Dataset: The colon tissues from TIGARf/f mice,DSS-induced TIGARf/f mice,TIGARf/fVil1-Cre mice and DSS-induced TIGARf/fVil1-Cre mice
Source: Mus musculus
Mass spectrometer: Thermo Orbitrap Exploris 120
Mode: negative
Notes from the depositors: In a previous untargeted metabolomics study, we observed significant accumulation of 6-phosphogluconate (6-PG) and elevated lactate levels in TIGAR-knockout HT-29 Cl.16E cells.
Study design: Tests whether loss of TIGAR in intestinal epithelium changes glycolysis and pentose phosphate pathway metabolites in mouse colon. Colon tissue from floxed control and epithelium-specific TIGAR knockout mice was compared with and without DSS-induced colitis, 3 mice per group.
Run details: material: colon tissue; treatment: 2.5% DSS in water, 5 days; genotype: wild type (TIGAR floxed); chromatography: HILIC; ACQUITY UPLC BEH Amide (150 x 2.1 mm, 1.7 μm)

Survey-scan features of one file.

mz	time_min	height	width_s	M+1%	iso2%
338.9635	12.52	5.3e5	48	18	-
182.9641	12.52	2.2e5	20	-	-
417.8721	12.52	3.0e5	18	-	-
258.9577	12.53	3.1e5	35	-	-
174.9544	12.53	1.9e5	35	-	-
274.9716	12.53	2.1e5	24	-	-
332.8841	12.53	2.0e5	47	-	-
176.9837	12.53	1.7e5	47	-	-
374.8940	12.54	3.9e5	54	-	-
178.9837	12.54	3.4e5	40	-	-
95.9802	12.54	1.3e5	25	-	-
293.8910	12.54	3.5e5	34	-	-
201.9061	12.54	1.3e5	20	-	-
518.8247	12.54	1.3e5	15	-	-
299.0081	12.55	4.2e5	28	-	-
314.8734	12.55	2.5e5	48	-	-
434.8608	12.56	1.8e5	32	-	-
257.9602	12.56	4.2e5	32	-	-
117.9287	12.56	4.0e5	7	-	-
334.9385	12.57	5.3e5	43	-	-
120.0316	12.57	3.6e5	56	-	-
166.9838	12.57	1.8e5	35	-	-
155.0018	12.58	2.2e5	49	-	-
278.9973	12.58	1.4e5	47	-	-
254.9066	12.58	4.8e5	51	-	-
221.0307	12.58	4.1e5	33	-	-
73.0295	12.60	5.7e5	9	-	-
117.9287	12.61	4.3e5	5	-	-
315.9273	12.61	1.3e5	56	-	-
436.3621	12.62	1.3e5	47	-	-
362.9998	12.64	1.4e5	45	-	-
73.0295	12.65	6.8e5	3	-	-
398.9306	12.66	2.2e5	48	-	-
73.0295	12.68	7.5e5	2	-	-
250.1531	12.69	1.7e5	45	-	-
241.1445	12.69	1.7e5	64	-	-
73.0295	12.70	8.6e5	2	-	-
76.9700	12.70	5.4e5	28	-	-
381.2308	12.70	1.8e5	49	-	-
85.0043	12.72	9.9e5	2	-	-
327.1800	12.73	1.4e5	43	-	-
257.1395	12.73	2.1e5	46	-	-
143.1078	12.75	1.1e6	18	-	-
435.3589	12.77	4.1e5	46	-	-
269.1396	12.77	2.3e5	46	-	-
177.0921	12.78	1.3e5	41	-	-
353.1995	12.78	2.2e5	45	-	-
241.2173	12.78	1.7e5	45	-	-
337.2056	12.78	2.4e5	48	-	-
337.3113	12.80	2.2e5	45	-	-
294.1795	12.80	1.7e5	43	-	-
277.1445	12.81	3.6e5	153	-	-
255.1238	12.82	2.1e5	45	-	-
297.1531	12.82	3.8e5	133	-	-
157.1234	12.84	4.7e5	45	-	-
293.1763	12.85	8.4e5	152	-	-
399.2173	12.85	2.0e5	44	23	-
85.0043	12.86	1.0e6	12	-	-
276.0296	12.86	2.3e5	56	-	-
115.0765	12.86	1.8e5	41	-	-
83.0251	12.86	1.6e5	154	-	-
195.1390	12.87	1.6e5	69	-	-
101.0608	12.87	3.5e5	29	-	-
206.1631	12.87	2.3e5	62	-	-
112.9861	12.89	4.8e5	2	-	-
438.9230	12.90	1.4e5	52	-	-
269.2486	12.93	1.5e5	45	-	-
309.1741	12.94	2.8e5	47	-	-
379.2961	12.94	2.5e5	44	-	-
249.1496	12.95	8.8e5	152	-	-
256.2363	12.95	7.3e5	47	-	-
407.3275	12.95	3.2e5	46	-	-
201.0201	12.95	1.6e5	46	-	-
171.1390	12.95	1.9e5	45	-	-
166.0622	12.97	1.7e5	41	-	-
101.0608	12.99	3.6e5	13	-	-
87.0451	12.99	1.3e5	45	-	-
199.1703	13.05	2.9e5	44	-	-
224.0565	13.05	1.6e5	54	-	-
227.2016	13.05	4.2e5	45	-	-
281.2486	13.05	2.0e5	47	-	-
320.2208	13.06	1.4e5	28	-	-
155.0325	13.09	1.8e5	21	-	-
117.9287	13.12	4.3e5	3	-	-
93.0094	13.12	1.7e5	32	-	-
111.0200	13.13	1.3e5	101	-	-
171.1027	13.16	2.2e5	39	-	-
242.1762	13.17	2.1e5	33	-	-
450.3334	13.17	1.6e5	41	-	-
117.9287	13.19	4.7e5	2	-	-
101.0608	13.20	3.5e5	15	-	-
360.9454	13.20	2.9e5	69	-	-
115.0401	13.20	1.4e5	3	-	-
186.1135	13.21	2.6e5	1	-	-
496.8357	13.21	1.6e5	5	-	-
336.9098	13.22	7.3e5	47	17	13
456.8426	13.22	1.7e5	47	-	-
414.8865	13.22	1.6e5	34	-	-
314.9278	13.22	7.9e5	58	-	-
117.9287	13.22	5.5e5	3	-	-
